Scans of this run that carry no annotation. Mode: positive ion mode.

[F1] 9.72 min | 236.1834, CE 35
Mz = np.array([159.0356, 172.2011, 178.9770, 180.1298, 194.1271, 195.0427, 208.2440, 218.2654, 219.0226, 220.9059])
int = np.array([770, 298, 70, 613, 122, 406, 634, 893, 122, 1000])

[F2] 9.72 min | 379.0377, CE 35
Mz = np.array([309.9684, 310.9546])
int = np.array([314, 1000])

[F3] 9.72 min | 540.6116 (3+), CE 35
Mz = np.array([358.2193, 362.9239, 472.3066, 491.5827, 497.8951, 499.8207, 524.2556, 529.0516, 679.8310, 736.3710])
int = np.array([340, 244, 192, 582, 607, 285, 232, 922, 391, 1000])

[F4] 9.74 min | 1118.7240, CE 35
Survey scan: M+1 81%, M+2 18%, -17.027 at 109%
Mz = np.array([836.5847])
int = np.array([1000])

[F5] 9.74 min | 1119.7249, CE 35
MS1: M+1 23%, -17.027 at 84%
Mz = np.array([734.3848, 1091.1421])
int = np.array([254, 1000])

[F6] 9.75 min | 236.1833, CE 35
Mz = np.array([86.1195, 166.0794])
int = np.array([1000, 34])

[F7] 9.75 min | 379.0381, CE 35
Mz = np.array([310.0046, 310.9907])
int = np.array([306, 1000])

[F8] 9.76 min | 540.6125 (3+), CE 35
Mz = np.array([327.4844, 353.3576, 404.8687, 475.4838, 494.4897, 499.1074, 506.0576, 524.8542, 679.8212, 736.4374])
int = np.array([164, 417, 161, 264, 153, 140, 203, 156, 354, 1000])

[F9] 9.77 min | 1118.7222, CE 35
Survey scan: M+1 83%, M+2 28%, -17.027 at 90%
Mz = np.array([853.3450, 987.1576, 1054.2563])
int = np.array([1000, 127, 421])

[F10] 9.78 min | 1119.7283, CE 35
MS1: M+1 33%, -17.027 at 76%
Mz = np.array([908.5604])
int = np.array([1000])

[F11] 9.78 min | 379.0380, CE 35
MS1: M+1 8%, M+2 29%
Mz = np.array([309.9742, 310.9660])
int = np.array([303, 1000])

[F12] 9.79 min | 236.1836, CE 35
Mz = np.array([87.1007, 151.0784, 166.1113, 218.0659])
int = np.array([1000, 11, 54, 11])

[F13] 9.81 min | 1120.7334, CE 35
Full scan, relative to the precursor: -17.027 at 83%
Mz = np.array([321.2337, 541.0750, 767.1389, 777.9456, 878.0789, 878.9562, 889.9172, 990.0663, 1007.8899, 1093.6798])
int = np.array([123, 353, 218, 233, 508, 136, 248, 1000, 189, 182])

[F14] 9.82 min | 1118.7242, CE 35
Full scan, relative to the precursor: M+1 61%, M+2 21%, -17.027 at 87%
Mz = np.array([1086.7771, 1100.8093])
int = np.array([1000, 190])

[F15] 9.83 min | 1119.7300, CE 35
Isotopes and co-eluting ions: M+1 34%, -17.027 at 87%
Mz = np.array([731.6193, 1013.9888, 1087.7867, 1091.8870])
int = np.array([311, 1000, 204, 655])

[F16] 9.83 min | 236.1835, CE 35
Mz = np.array([159.1336, 166.1761, 173.0649, 179.0995, 189.8660, 194.0415, 194.9504, 218.2162, 219.0964, 220.9738])
int = np.array([220, 1000, 63, 94, 37, 29, 77, 209, 41, 31])

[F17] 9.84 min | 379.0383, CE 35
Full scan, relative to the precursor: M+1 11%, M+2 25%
Mz = np.array([310.0045, 310.9987])
int = np.array([313, 1000])

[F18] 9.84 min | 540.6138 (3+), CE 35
Mz = np.array([309.9769, 450.1498, 471.8790, 491.2986, 512.6176, 519.3416, 522.2358, 523.3057, 736.2123, 737.0814])
int = np.array([370, 131, 117, 1000, 254, 587, 111, 948, 835, 494])

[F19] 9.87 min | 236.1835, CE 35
Mz = np.array([152.1102, 159.0468, 166.1837, 179.1015, 180.2280, 195.0153, 204.2301, 208.1402, 218.0365, 219.1990])
int = np.array([54, 233, 1000, 237, 130, 69, 46, 94, 145, 89])

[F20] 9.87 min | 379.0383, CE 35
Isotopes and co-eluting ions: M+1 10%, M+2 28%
Mz = np.array([309.9834, 311.0570])
int = np.array([328, 1000])

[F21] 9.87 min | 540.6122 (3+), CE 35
Mz = np.array([308.0956, 365.2654, 401.3152, 411.0101, 466.9693, 497.4769, 512.0513, 582.9035, 699.1342, 736.3549])
int = np.array([210, 485, 432, 338, 275, 406, 290, 480, 501, 1000])

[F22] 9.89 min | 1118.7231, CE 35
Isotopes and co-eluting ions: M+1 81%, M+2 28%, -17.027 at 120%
Mz = np.array([682.7289, 736.4737, 907.4294])
int = np.array([1000, 543, 397])

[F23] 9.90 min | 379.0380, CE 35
Mz = np.array([310.0430, 310.9820])
int = np.array([398, 1000])

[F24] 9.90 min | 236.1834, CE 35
Mz = np.array([86.1135, 166.1944, 180.2293])
int = np.array([1000, 29, 13])

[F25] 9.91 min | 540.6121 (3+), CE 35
Mz = np.array([350.4929, 383.1602, 394.3152, 411.0988, 440.1848, 471.9243, 491.3773, 627.1952, 736.2906, 737.1294])
int = np.array([226, 146, 122, 154, 91, 158, 149, 161, 1000, 94])

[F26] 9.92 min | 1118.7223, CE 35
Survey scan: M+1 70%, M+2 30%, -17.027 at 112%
Mz = np.array([999.0104])
int = np.array([1000])

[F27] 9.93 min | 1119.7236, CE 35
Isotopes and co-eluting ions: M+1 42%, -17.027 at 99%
Mz = np.array([1015.8409, 1101.9729])
int = np.array([915, 1000])

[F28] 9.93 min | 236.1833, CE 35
Mz = np.array([159.0932, 166.1736, 179.1415, 180.0605, 190.1586, 195.1811, 204.0364, 208.1148, 218.0976, 219.0326])
int = np.array([229, 1000, 79, 110, 66, 53, 41, 128, 387, 50])

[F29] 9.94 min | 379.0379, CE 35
Mz = np.array([309.9849, 310.9680])
int = np.array([300, 1000])

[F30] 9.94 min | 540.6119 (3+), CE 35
Mz = np.array([159.4334, 360.9356, 481.7527, 491.1943, 505.8994, 522.3806, 523.0428, 666.1383, 736.2883, 736.9128])
int = np.array([84, 81, 83, 110, 97, 85, 55, 149, 664, 1000])

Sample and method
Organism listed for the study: Brassica oleracea var. capitata
Acquired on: LTQ-FT (Thermo Fisher Scientific)
Run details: tissue: leaf; cultivar: Teruyoshi; organism: Brassica oleracea var. capitata
Study: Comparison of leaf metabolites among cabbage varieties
